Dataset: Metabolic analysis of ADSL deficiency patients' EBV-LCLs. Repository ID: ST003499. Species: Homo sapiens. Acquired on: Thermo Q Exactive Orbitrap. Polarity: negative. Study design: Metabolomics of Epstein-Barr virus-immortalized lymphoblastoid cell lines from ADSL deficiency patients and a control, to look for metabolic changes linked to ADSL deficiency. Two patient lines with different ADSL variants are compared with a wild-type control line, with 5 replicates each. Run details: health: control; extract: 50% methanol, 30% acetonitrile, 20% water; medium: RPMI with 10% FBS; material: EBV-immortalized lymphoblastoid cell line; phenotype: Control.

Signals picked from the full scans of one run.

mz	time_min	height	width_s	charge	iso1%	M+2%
269.103	10.59	6.5e4	16	-	-	-
173.045	10.61	4.5e5	36	-	-	-
215.056	10.61	2.9e5	15	-	-	-
75.022	10.61	2.8e5	6	-	-	-
321.088	10.61	2.6e5	12	-	-	-
156.067	10.61	2.1e5	238	-	-	-
657.125	10.61	2.0e5	11	-	-	-
329.124	10.61	1.8e5	7	-	-	-
177.034	10.61	1.3e5	8	-	-	-
228.099	10.61	8.7e4	12	-	-	-
115.040	10.63	5.6e5	215	-	-	-
76.521	10.63	4.3e5	10	-	-	-
635.143	10.63	4.0e5	10	-	-	-
305.045	10.63	3.5e5	17	-	-	-
153.533	10.63	1.9e5	10	-	-	-
203.056	10.63	1.8e5	26	-	-	-
262.087	10.63	1.1e5	11	-	-	-
110.985	10.65	6.8e5	14	-	-	-
497.095	10.65	5.9e5	11	-	-	-
102.020	10.65	4.2e5	16	-	-	-
188.963	10.65	3.7e5	11	-	-	-
75.009	10.65	3.0e5	6	-	-	-
135.541	10.65	1.0e5	12	-	-	-
206.013	10.65	9.2e4	10	-	-	-
475.112	10.67	7.0e5	11	-	-	-
153.036	10.67	3.7e5	11	-	-	-
257.078	10.67	3.7e5	9	-	-	-
306.048	10.67	2.8e5	11	-	-	-
251.165	10.67	2.8e5	30	-	-	-
231.006	10.67	2.7e5	11	-	-	-
288.066	10.67	2.6e5	12	-	-	-
304.061	10.67	2.4e5	11	-	-	-
367.991	10.67	2.3e5	15	-	-	-
116.072	10.67	2.1e5	7	-	-	-
293.099	10.69	8.1e5	11	1	14	-
129.020	10.69	5.2e5	15	-	-	-
202.003	10.69	4.6e5	15	-	-	-
357.134	10.69	4.1e5	14	-	-	-
71.014	10.69	2.6e5	6	-	-	-
213.078	10.69	2.3e5	24	-	-	-
74.019	10.69	2.3e5	11	-	-	-
146.016	10.71	5.4e5	7	-	-	-
146.059	10.71	5.4e5	10	-	-	-
250.093	10.71	3.0e5	14	-	-	-
74.027	10.71	2.6e5	11	-	-	-
91.988	10.71	8.0e4	14	-	-	-
809.157	10.73	5.2e5	10	1	37	-
200.986	10.73	2.3e5	28	-	-	-
144.067	10.73	2.2e5	11	-	-	-
129.032	10.73	2.0e5	9	-	-	-
234.979	10.73	1.7e5	10	-	-	-
244.023	10.73	7.8e4	7	-	-	-
191.020	10.76	8.9e5	17	-	-	-
121.041	10.76	7.2e5	9	-	-	-
101.024	10.76	5.8e5	94	-	-	-
146.093	10.76	4.5e5	14	-	-	-
85.030	10.76	3.7e5	88	-	-	-
146.069	10.76	3.4e5	6	-	-	-
146.096	10.76	3.2e5	7	-	-	-
484.117	10.76	3.2e5	11	-	-	-
71.014	10.76	2.8e5	6	-	-	-
184.061	10.76	2.4e5	26	-	-	-
331.046	10.76	2.3e5	9	-	-	-
157.014	10.76	1.6e5	6	-	-	-
506.098	10.78	2.6e5	11	-	-	-
97.041	10.78	2.0e5	69	-	-	-
184.002	10.78	1.6e5	10	-	-	-
186.026	10.78	1.6e5	7	-	-	-
201.981	10.78	1.6e5	5	-	-	-
78.959	10.78	1.3e5	24	-	-	-
120.067	10.78	1.2e5	6	-	-	-
519.076	10.78	1.2e5	17	-	-	-
247.082	10.78	1.0e5	9	-	-	-
208.020	10.80	4.4e5	21	-	-	-
130.087	10.80	3.3e5	106	-	-	-
471.106	10.80	2.2e5	10	-	-	-
831.138	10.80	1.9e5	9	-	-	-
397.989	10.80	1.4e5	11	-	-	-
528.081	10.80	1.4e5	9	-	-	-
82.030	10.80	1.2e5	72	-	-	-
244.119	10.80	1.2e5	14	-	-	-
145.015	10.80	1.2e5	4	-	-	-
666.130	10.80	1.2e5	8	-	-	-
141.067	10.80	1.2e5	14	-	-	-
194.869	10.80	1.2e5	16	-	-	-
261.073	10.82	7.5e5	8	-	-	-
267.072	10.82	4.5e5	14	-	-	-
80.965	10.82	4.4e5	175	-	-	-
359.045	10.82	3.1e5	10	-	-	-
664.108	10.82	2.2e5	11	-	-	-
189.040	10.82	2.0e5	25	-	-	-
383.084	10.82	1.5e5	9	-	-	-
111.009	10.82	1.1e5	25	-	-	-
329.125	10.82	8.8e4	9	-	-	-
221.067	10.82	8.3e4	13	-	-	-
320.011	10.84	7.5e5	21	1	14	-
243.062	10.84	4.5e5	8	-	-	-
127.897	10.84	2.5e5	36	-	-	-
205.832	10.84	1.4e5	16	-	-	-
302.100	10.84	1.1e5	8	-	-	-
233.067	10.84	9.8e4	6	-	-	-
269.103	10.84	6.6e4	11	-	-	-
242.104	10.86	1.2e5	11	-	-	-
88.004	10.86	1.0e5	23	-	-	-
185.118	10.86	7.4e4	74	-	-	-
112.052	10.86	6.2e4	15	-	-	-
121.041	10.88	7.2e5	6	1	12	-
175.061	10.88	4.8e5	111	-	-	-
273.992	10.88	1.7e5	8	-	-	-
236.031	10.88	1.5e5	9	-	-	-
240.144	10.88	1.1e5	14	-	-	-
684.085	10.88	1.0e5	13	-	-	-
227.093	10.88	1.0e5	9	-	-	-
196.098	10.88	8.7e4	10	-	-	-
205.072	10.88	7.9e4	19	-	-	-
241.072	10.88	7.4e4	11	-	-	-
140.978	10.88	7.4e4	10	-	-	-
199.098	10.88	7.0e4	66	-	-	-
90.971	10.90	7.4e5	97	-	-	-
96.977	10.90	4.2e5	8	-	-	-
131.046	10.90	2.4e5	10	-	-	-
225.100	10.90	1.9e5	10	-	-	-
174.955	10.90	1.8e5	6	-	-	-
127.051	10.90	1.2e5	8	-	-	-
350.041	10.90	1.1e5	8	-	-	-
388.015	10.90	1.1e5	6	-	-	-
411.090	10.90	9.9e4	6	-	-	-
94.993	10.90	8.7e4	19	-	-	-
261.029	10.90	8.3e4	10	-	-	-
94.977	10.90	8.1e4	11	-	-	-
250.037	10.90	6.2e4	10	-	-	-
154.947	10.92	3.7e5	8	-	-	-
173.957	10.92	3.3e5	6	-	-	-
193.018	10.92	2.4e5	11	-	-	-
235.954	10.92	2.3e5	8	-	-	-
232.925	10.92	2.3e5	6	-	-	-
78.919	10.92	2.0e5	13	-	-	-
162.960	10.92	2.0e5	9	-	-	-
154.062	10.92	1.3e5	6	-	-	-
166.957	10.92	1.2e5	14	-	-	-
228.932	10.92	1.2e5	6	-	-	-
214.833	10.92	1.2e5	19	-	-	-
252.884	10.92	1.2e5	9	-	-	-
208.935	10.92	1.1e5	8	-	-	-
203.834	10.92	1.0e5	26	-	-	-
120.997	10.92	7.0e4	10	-	-	-
181.014	10.92	6.1e4	14	-	-	-
147.066	10.92	6.0e4	13	-	-	-
114.020	10.94	5.4e5	8	-	-	-
301.066	10.94	2.0e5	9	-	-	-
99.045	10.94	1.7e5	72	-	-	-
126.905	10.94	1.5e5	11	-	-	-
254.882	10.94	1.4e5	8	-	-	-
323.048	10.94	1.0e5	5	-	-	-
188.939	10.94	8.4e4	10	-	-	-
299.969	10.94	7.6e4	6	-	-	-
164.083	10.94	6.8e4	44	-	-	-
259.977	10.97	1.9e5	8	-	-	-
145.123	10.97	1.5e5	91	-	-	-
212.835	10.97	1.1e5	44	-	-	-
383.974	10.97	8.1e4	5	-	-	-
217.008	10.97	7.5e4	5	-	-	-
88.049	10.97	7.3e4	21	-	-	-
257.103	10.97	7.1e4	14	-	-	-
262.145	10.97	6.3e4	9	-	-	-
222.765	10.97	6.2e4	13	-	-	-
121.041	10.99	7.5e5	35	-	-	-
194.005	10.99	3.6e5	11	-	-	-
305.996	10.99	2.9e5	8	-	-	-
309.032	10.99	2.5e5	9	-	-	-
223.134	10.99	1.1e5	20	-	-	-
483.078	10.99	8.1e4	5	-	-	-
185.046	10.99	7.5e4	20	-	-	-
461.097	10.99	7.3e4	6	-	-	-
145.087	10.99	7.0e4	7	-	-	-
163.077	10.99	6.0e4	4	-	-	-
195.906	11.01	5.1e5	4	-	-	-
143.916	11.01	4.9e5	5	-	-	-
115.921	11.01	4.7e5	5	-	-	-
132.015	11.01	4.2e5	11	-	-	-
132.039	11.01	3.3e5	11	-	-	-
132.020	11.01	1.8e5	13	-	-	-
160.061	11.01	1.5e5	13	-	-	-
331.014	11.01	1.5e5	8	-	-	-
442.070	11.01	1.4e5	6	-	-	-
172.142	11.01	1.0e5	11	-	-	-
114.936	11.01	8.8e4	14	-	-	-
253.145	11.01	6.4e4	28	-	-	-
464.052	11.01	6.3e4	6	-	-	-
145.014	11.01	6.0e4	9	-	-	-
187.988	11.03	2.0e5	11	-	-	-
216.013	11.03	1.2e5	13	-	-	-
158.082	11.03	1.1e5	13	-	-	-
221.150	11.03	8.2e4	52	-	-	-
343.118	11.03	7.7e4	10	-	-	-
486.034	11.03	6.4e4	6	-	-	-
131.083	11.05	1.5e5	10	-	-	-
265.068	11.05	9.8e4	6	-	-	-
187.025	11.05	6.7e4	10	-	-	-
114.020	11.07	9.1e5	13	1	4	-
